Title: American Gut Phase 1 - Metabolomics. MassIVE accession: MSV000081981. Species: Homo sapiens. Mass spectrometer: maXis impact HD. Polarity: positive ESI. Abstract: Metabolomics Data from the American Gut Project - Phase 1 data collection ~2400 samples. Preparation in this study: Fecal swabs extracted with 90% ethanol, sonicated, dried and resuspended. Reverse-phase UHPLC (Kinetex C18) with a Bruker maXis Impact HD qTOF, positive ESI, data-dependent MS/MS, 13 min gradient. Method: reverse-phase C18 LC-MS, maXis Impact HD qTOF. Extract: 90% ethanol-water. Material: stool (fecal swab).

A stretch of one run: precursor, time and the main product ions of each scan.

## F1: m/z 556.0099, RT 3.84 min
232.1295: I = 30
222.1373: I = 27
221.1342: I = 28
188.1087: I = 22
177.1102: I = 52
168.1056: I = 21
166.0881: I = 36
164.1001: I = 25
133.0865: I = 100
124.0789: I = 19
103.0371: I = 24
102.0674: I = 24
89.0581: I = 65
80.0549: I = 27

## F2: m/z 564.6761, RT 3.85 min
221.1372: I = 59
210.1141: I = 15
199.1229: I = 32
177.1108: I = 41
168.1068: I = 16
155.0985: I = 38
144.0774: I = 14
134.0862: I = 16
133.0854: I = 100
124.0798: I = 32
102.0658: I = 23
89.0587: I = 67
87.0421: I = 16
80.0533: I = 15

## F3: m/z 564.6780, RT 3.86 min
276.1601: I = 8
243.1544: I = 19
221.1394: I = 21
199.1228: I = 15
178.1140: I = 8
177.1116: I = 38
155.0958: I = 21
146.0921: I = 9
134.0864: I = 9
133.0847: I = 100
124.0816: I = 16
117.0932: I = 10
102.0661: I = 17
89.0586: I = 42

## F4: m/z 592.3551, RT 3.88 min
397.2441: I = 13
396.0436: I = 12
358.7038: I = 13
241.8199: I = 13
221.1381: I = 18
212.1302: I = 15
199.1244: I = 33
177.1127: I = 100
177.0681: I = 12
133.0846: I = 93
131.0688: I = 24
124.0810: I = 55
111.0701: I = 12
89.0586: I = 92

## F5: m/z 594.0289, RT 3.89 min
591.3149: I = 18
591.2904: I = 13
276.1491: I = 23
243.1604: I = 16
221.1244: I = 16
199.1214: I = 54
177.1123: I = 71
166.0907: I = 18
155.0945: I = 13
146.0930: I = 16
144.0747: I = 24
133.0837: I = 86
124.0810: I = 19
89.0582: I = 100

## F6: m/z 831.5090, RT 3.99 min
831.5037: I = 10
775.0761: I = 5
630.2225: I = 4
623.1429: I = 5
466.1085: I = 4
429.2552: I = 10
428.2474: I = 25
427.2448: I = 100
357.8776: I = 6
172.0955: I = 5

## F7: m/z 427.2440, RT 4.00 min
427.2455: I = 100
425.2992: I = 4
411.2506: I = 5
393.2927: I = 4
385.9594: I = 4
341.1769: I = 5
304.1965: I = 4
279.8076: I = 4
233.1731: I = 9
175.1323: I = 13
159.0714: I = 4
117.0883: I = 18
97.0670: I = 3
89.0549: I = 3

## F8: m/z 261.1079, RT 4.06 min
261.1080: I = 100
230.0964: I = 4
222.1136: I = 7
214.2164: I = 11
190.0067: I = 6
187.0292: I = 7
169.9403: I = 4
131.0750: I = 6
103.0487: I = 5
88.0762: I = 5
88.0448: I = 4
83.0479: I = 5

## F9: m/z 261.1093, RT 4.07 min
261.1104: I = 100
214.2194: I = 6
213.0155: I = 5
193.1056: I = 4
193.0782: I = 11
170.0479: I = 6
161.0239: I = 4
160.9875: I = 4
160.0317: I = 5
109.0606: I = 5

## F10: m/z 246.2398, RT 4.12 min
246.2399: I = 100
228.2340: I = 9
219.8741: I = 8
185.1716: I = 7
182.9065: I = 6
176.0777: I = 5
173.1364: I = 11
161.0599: I = 8
148.0786: I = 5
124.0860: I = 28
106.0849: I = 6
81.0735: I = 7

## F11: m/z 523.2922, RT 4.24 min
523.2883: I = 26
399.2167: I = 9
398.2050: I = 100
337.9416: I = 7
326.2202: I = 6
274.1290: I = 9
245.0668: I = 10
215.1178: I = 18
213.1036: I = 7
205.1010: I = 13
176.1038: I = 6
159.1573: I = 9
144.0919: I = 6
133.0728: I = 7

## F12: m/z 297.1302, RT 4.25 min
297.1302: I = 100
295.1459: I = 5
283.1566: I = 6
248.8767: I = 11
195.0674: I = 5
192.8879: I = 5
177.0829: I = 7
157.0930: I = 12
153.0846: I = 9
143.9704: I = 5
141.1235: I = 5
95.0809: I = 12
95.0500: I = 9
84.0808: I = 5

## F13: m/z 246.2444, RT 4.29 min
237.8870: I = 59
228.2304: I = 100
227.2111: I = 69
215.0922: I = 53
124.0828: I = 97
107.0696: I = 81
106.0854: I = 84

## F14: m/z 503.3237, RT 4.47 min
503.3169: I = 100
500.3828: I = 14
484.1123: I = 9
483.3197: I = 10
480.9576: I = 12
455.9678: I = 9
441.7111: I = 11
439.0451: I = 11
368.3291: I = 12
275.1964: I = 9
239.1425: I = 8
201.1226: I = 11
201.0223: I = 12
136.1119: I = 9

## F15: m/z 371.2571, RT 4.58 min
371.2529: I = 100
369.2385: I = 14
354.2454: I = 11
353.2592: I = 16
349.2932: I = 9
338.7188: I = 10
336.2436: I = 10
328.9886: I = 9
324.1907: I = 10
211.1154: I = 11
199.1545: I = 8
195.1387: I = 10
167.0844: I = 10
147.0604: I = 12

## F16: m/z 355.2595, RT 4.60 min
355.2580: I = 100
353.1639: I = 13
260.7906: I = 8
259.1667: I = 10
245.1536: I = 8
227.1460: I = 9
187.1508: I = 12
167.1087: I = 14
149.1284: I = 8
135.1150: I = 7
133.1003: I = 7
131.0743: I = 8
119.0848: I = 11
78.0056: I = 8

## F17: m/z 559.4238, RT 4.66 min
559.4277: I = 87
556.6645: I = 18
543.4321: I = 34
542.4019: I = 58
541.3939: I = 100
526.9450: I = 25
517.2990: I = 22
448.9180: I = 18
319.1989: I = 20
233.1706: I = 44
175.1310: I = 44
142.9371: I = 20
118.0924: I = 31
117.0898: I = 91

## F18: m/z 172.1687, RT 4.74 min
172.1673: I = 100
149.9371: I = 7
147.9396: I = 7
129.0687: I = 9
111.0808: I = 6

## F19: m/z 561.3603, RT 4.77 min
561.3560: I = 100
559.2651: I = 11
559.2068: I = 8
558.4196: I = 13
495.1663: I = 7
488.4573: I = 8
481.0707: I = 7
379.2431: I = 8
291.0118: I = 9
251.0808: I = 9
233.0632: I = 8
194.1165: I = 7
176.8991: I = 8
157.0977: I = 10

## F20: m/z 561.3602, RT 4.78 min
561.3599: I = 100
559.2720: I = 8
559.2229: I = 8
542.0851: I = 6
472.8107: I = 7
417.7213: I = 8
297.1761: I = 5
252.0333: I = 6
243.0893: I = 5
233.0332: I = 6
167.0864: I = 8
135.1161: I = 6
133.0898: I = 6
117.9585: I = 7

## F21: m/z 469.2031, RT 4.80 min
469.1999: I = 100
467.2847: I = 12
467.2276: I = 14
467.1437: I = 12
409.1875: I = 12
407.1972: I = 7
365.1551: I = 10
320.0489: I = 8
317.0371: I = 9
179.1305: I = 9
147.1208: I = 12
147.1016: I = 8
119.0831: I = 11
88.0456: I = 9

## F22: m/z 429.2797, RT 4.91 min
429.2761: I = 100
422.1673: I = 8
414.2488: I = 8
339.2157: I = 10
287.2408: I = 8
255.1512: I = 8
254.1965: I = 8
239.1303: I = 9
218.0468: I = 8
213.1707: I = 10
188.1023: I = 10
161.1174: I = 7
151.0702: I = 8
133.0634: I = 19

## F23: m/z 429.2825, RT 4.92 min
429.2814: I = 100
427.1922: I = 8
421.8810: I = 6
413.3007: I = 6
404.1808: I = 6
387.2424: I = 10
275.2339: I = 6
249.1871: I = 10
244.0331: I = 8
221.1586: I = 6
149.0991: I = 6
133.0637: I = 19
131.0871: I = 10
103.9351: I = 6

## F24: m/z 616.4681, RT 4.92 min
558.0156: I = 50
540.0065: I = 51
477.9854: I = 74
475.9957: I = 54
393.9716: I = 46
291.2176: I = 33
269.9389: I = 100
267.9443: I = 56
247.9315: I = 74
246.9204: I = 74
245.9372: I = 43
244.9252: I = 35
229.9216: I = 33
228.9060: I = 42

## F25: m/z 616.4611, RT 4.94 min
616.4679: I = 100
599.4393: I = 55
540.0002: I = 63
477.9913: I = 49
351.9583: I = 42
349.9683: I = 42
289.9418: I = 51
274.9299: I = 37
267.9414: I = 43
248.9175: I = 44
247.9269: I = 45
245.9342: I = 93
243.9403: I = 47
229.9225: I = 47

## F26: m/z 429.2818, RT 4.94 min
429.2774: I = 100
427.2246: I = 6
415.2679: I = 8
411.2557: I = 7
407.1445: I = 11
391.1340: I = 10
387.2373: I = 13
373.1273: I = 8
177.1154: I = 7
151.0713: I = 6
144.0160: I = 6
137.0603: I = 10
116.9987: I = 8
82.9441: I = 6

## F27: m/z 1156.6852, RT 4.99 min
1156.6765: I = 100
945.5159: I = 62
859.5037: I = 23
858.4895: I = 21
601.3558: I = 16
541.3005: I = 25
538.3229: I = 39
488.2784: I = 22
443.2446: I = 22
425.2310: I = 45
212.1564: I = 22
204.1001: I = 20
184.1649: I = 17
173.1357: I = 21

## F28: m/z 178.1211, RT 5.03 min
178.1202: I = 100
166.9865: I = 6
163.0749: I = 5
150.0230: I = 7
142.9791: I = 10
140.9965: I = 7
137.9207: I = 9
119.0484: I = 34
114.9694: I = 6

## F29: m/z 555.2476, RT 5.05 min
555.2412: I = 100
553.2632: I = 49
499.0064: I = 3
496.2264: I = 5
495.2127: I = 3
475.2375: I = 4
435.1947: I = 4
315.2035: I = 3
234.1404: I = 3
174.1346: I = 7
173.1290: I = 9
146.1022: I = 3
133.0994: I = 6
89.0580: I = 3

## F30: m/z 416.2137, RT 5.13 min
135.0795: I = 21
120.0881: I = 7
119.0836: I = 100

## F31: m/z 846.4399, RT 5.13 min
787.3609: I = 6
438.1998: I = 10
437.1929: I = 68
437.1386: I = 9
433.2353: I = 9
432.2352: I = 27
417.2156: I = 6
416.2120: I = 27
415.2096: I = 100
281.1339: I = 16
223.0641: I = 7
136.0851: I = 8
135.0774: I = 15
119.0848: I = 65

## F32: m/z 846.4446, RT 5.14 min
843.3475: I = 6
781.3885: I = 5
602.9645: I = 6
438.2008: I = 5
437.1911: I = 87
433.2366: I = 10
432.2411: I = 41
417.2162: I = 6
416.2144: I = 27
415.2129: I = 100
281.1363: I = 29
191.0627: I = 6
135.0786: I = 24
119.0843: I = 58

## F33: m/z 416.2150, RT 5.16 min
135.0786: I = 14
120.0871: I = 9
119.0841: I = 100

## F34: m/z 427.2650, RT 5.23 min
427.2682: I = 10
425.2513: I = 11
410.2749: I = 9
408.2482: I = 18
371.1618: I = 9
365.2075: I = 14
286.2368: I = 17
285.2407: I = 100
285.1936: I = 10
254.2491: I = 17
216.0845: I = 8
216.0594: I = 8
211.2070: I = 11
142.0568: I = 7

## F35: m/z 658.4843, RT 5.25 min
472.8410: I = 13
357.1428: I = 13
349.2636: I = 12
329.8666: I = 13
305.1430: I = 12
291.2209: I = 19
234.1732: I = 25
233.1718: I = 36
215.1250: I = 12
178.8112: I = 12
175.1305: I = 79
173.1059: I = 11
117.0894: I = 100
80.9460: I = 10

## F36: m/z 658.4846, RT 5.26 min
658.4795: I = 11
655.3630: I = 7
621.6874: I = 11
349.2616: I = 11
320.2072: I = 12
291.2134: I = 13
234.1908: I = 7
233.1757: I = 33
225.0769: I = 8
215.1597: I = 9
175.1303: I = 66
175.1030: I = 9
117.0887: I = 100
87.0408: I = 8

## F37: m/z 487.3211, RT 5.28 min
487.3222: I = 100
485.2659: I = 9
464.1275: I = 8
459.0966: I = 7
445.1558: I = 7
444.1523: I = 11
426.1422: I = 11
421.1292: I = 14
401.1836: I = 6
247.1681: I = 8
211.9817: I = 7
173.1318: I = 6
162.1116: I = 14
95.0830: I = 7

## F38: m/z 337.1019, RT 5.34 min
337.1056: I = 100
335.2179: I = 5
315.1203: I = 9
288.1041: I = 11
286.2899: I = 7
279.1261: I = 7
277.1733: I = 5
251.1603: I = 5
217.0656: I = 5
209.1169: I = 5
187.0402: I = 5
171.1287: I = 7
114.0514: I = 9
103.0725: I = 5

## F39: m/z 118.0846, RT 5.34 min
118.0844: I = 100
117.9601: I = 3
117.0695: I = 10

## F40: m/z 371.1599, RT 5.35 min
371.1620: I = 100
369.3062: I = 10
355.2593: I = 16
353.2054: I = 7
328.1989: I = 7
323.2673: I = 7
288.9209: I = 6
269.2592: I = 7
259.2066: I = 7
246.1380: I = 10
177.1303: I = 8
161.1299: I = 14
123.1172: I = 7
81.0694: I = 10

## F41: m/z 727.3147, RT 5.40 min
727.3228: I = 100
725.3284: I = 21
668.3013: I = 10
667.2772: I = 15
628.4632: I = 11
608.2654: I = 11
545.3082: I = 10
428.2171: I = 13
413.2643: I = 17
371.1573: I = 10
285.1804: I = 13
241.1809: I = 11
183.1156: I = 10
157.0976: I = 10

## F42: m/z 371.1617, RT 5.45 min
371.1648: I = 100
358.0240: I = 8
345.2059: I = 9
329.1874: I = 7
281.1878: I = 11
268.2542: I = 7
245.8743: I = 8
224.1561: I = 9
213.0818: I = 9
185.0393: I = 12
131.0687: I = 9
124.1188: I = 10
124.0898: I = 13
119.0830: I = 7

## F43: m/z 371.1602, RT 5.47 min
371.1630: I = 100
352.2321: I = 4
348.0042: I = 8
347.2143: I = 6
339.2363: I = 6
331.0405: I = 6
329.8375: I = 6
328.7473: I = 9
325.3296: I = 7
295.1830: I = 7
247.9348: I = 6
202.1065: I = 6
133.1021: I = 5
127.0378: I = 4

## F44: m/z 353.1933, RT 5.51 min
353.1961: I = 100
351.2084: I = 9
351.1441: I = 5
342.6786: I = 5
335.1523: I = 4
316.0995: I = 6
313.1888: I = 5
294.1787: I = 5
293.2089: I = 6
293.1700: I = 35
292.1564: I = 5
195.0587: I = 5
185.0207: I = 6
151.1448: I = 8

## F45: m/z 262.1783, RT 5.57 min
262.1776: I = 100
245.1752: I = 9
244.1677: I = 50
230.1502: I = 13
229.1444: I = 36
213.9804: I = 3
202.1096: I = 4
188.1221: I = 7
188.1025: I = 4
186.0647: I = 5
180.1271: I = 4
173.0807: I = 4
104.9435: I = 7

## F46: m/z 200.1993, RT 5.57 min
200.1989: I = 100
181.1172: I = 5
164.1496: I = 3
163.1447: I = 12
142.0400: I = 9
102.0906: I = 10

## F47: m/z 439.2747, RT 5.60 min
439.2763: I = 100
437.2475: I = 22
437.2074: I = 10
401.1702: I = 9
379.2055: I = 21
377.2280: I = 14
371.1573: I = 21
352.2542: I = 14
319.1891: I = 11
266.1346: I = 10
188.1051: I = 10
180.9981: I = 10
177.1635: I = 15
133.0827: I = 10

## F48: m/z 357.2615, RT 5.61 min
357.2614: I = 100
355.2428: I = 8
300.9897: I = 8
295.2235: I = 6
267.1901: I = 9
264.8261: I = 7
216.0257: I = 9
171.0833: I = 11
151.1044: I = 5
125.0977: I = 8
107.0500: I = 5
85.0627: I = 11

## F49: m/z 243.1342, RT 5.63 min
201.1788: I = 61
141.9275: I = 100
128.1050: I = 74
85.1028: I = 77

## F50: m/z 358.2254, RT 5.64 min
288.1836: I = 71
237.1792: I = 100
236.2131: I = 92
213.9164: I = 48
203.8977: I = 54
178.1764: I = 56
170.0999: I = 48
161.0807: I = 52
149.1356: I = 73
110.1000: I = 52
107.0836: I = 56
93.0639: I = 54
87.0436: I = 75
77.0049: I = 67

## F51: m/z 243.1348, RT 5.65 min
243.1334: I = 100
191.1383: I = 15
183.0992: I = 25
85.1014: I = 21
83.0831: I = 23

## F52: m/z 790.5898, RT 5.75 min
790.5943: I = 100
699.6765: I = 36
540.6389: I = 66
490.2944: I = 41
473.1511: I = 43
419.1998: I = 39
417.1242: I = 40
313.2747: I = 64
285.0107: I = 38
279.9842: I = 43
233.1700: I = 65
146.0928: I = 38
117.0947: I = 77
97.0988: I = 48

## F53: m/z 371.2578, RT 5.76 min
371.2544: I = 100
353.2531: I = 21
254.1538: I = 7
236.1664: I = 11
235.1661: I = 13
181.0941: I = 6
175.1132: I = 6
173.1002: I = 6
163.1115: I = 14
149.0930: I = 13
143.0813: I = 7
137.0936: I = 16
133.1023: I = 8
120.9778: I = 7

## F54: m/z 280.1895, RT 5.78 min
280.1880: I = 100
251.0716: I = 8
225.1364: I = 15
224.1216: I = 75
221.1892: I = 8
196.0942: I = 9
194.0861: I = 13
178.0817: I = 11
176.9848: I = 9
173.1160: I = 10
139.0747: I = 10
136.1145: I = 10
128.0468: I = 10
93.0668: I = 13

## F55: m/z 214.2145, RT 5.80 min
214.2144: I = 100
198.1860: I = 7
165.9827: I = 8
149.9424: I = 12
109.1015: I = 17
108.9125: I = 6

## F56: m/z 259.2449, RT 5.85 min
259.2433: I = 54
241.2376: I = 11
240.2304: I = 61
232.2609: I = 6
231.2462: I = 15
230.2483: I = 100
213.2455: I = 7
212.2602: I = 6
212.2380: I = 9
180.1868: I = 6
115.0401: I = 4
90.0491: I = 4

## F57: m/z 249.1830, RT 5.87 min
249.1841: I = 100
206.1390: I = 10
194.1230: I = 13
193.1201: I = 45
158.9731: I = 5
155.9736: I = 4
133.0664: I = 4
116.9892: I = 8

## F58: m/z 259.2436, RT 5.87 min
259.2415: I = 56
240.2290: I = 33
231.2489: I = 23
230.2470: I = 100
213.2311: I = 6
212.2336: I = 4
182.9014: I = 6

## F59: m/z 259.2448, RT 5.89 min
259.2462: I = 33
241.2312: I = 5
240.2309: I = 22
231.2488: I = 23
230.2463: I = 100
213.2355: I = 6
212.2385: I = 11
85.1020: I = 4

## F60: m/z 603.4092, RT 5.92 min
603.4072: I = 100
601.3989: I = 31
556.8671: I = 11
541.0004: I = 8
529.2942: I = 24
459.2525: I = 10
229.1989: I = 35
187.1483: I = 10
173.1354: I = 14
159.1164: I = 24
155.0101: I = 10
145.0999: I = 14
133.0973: I = 11
131.0828: I = 11
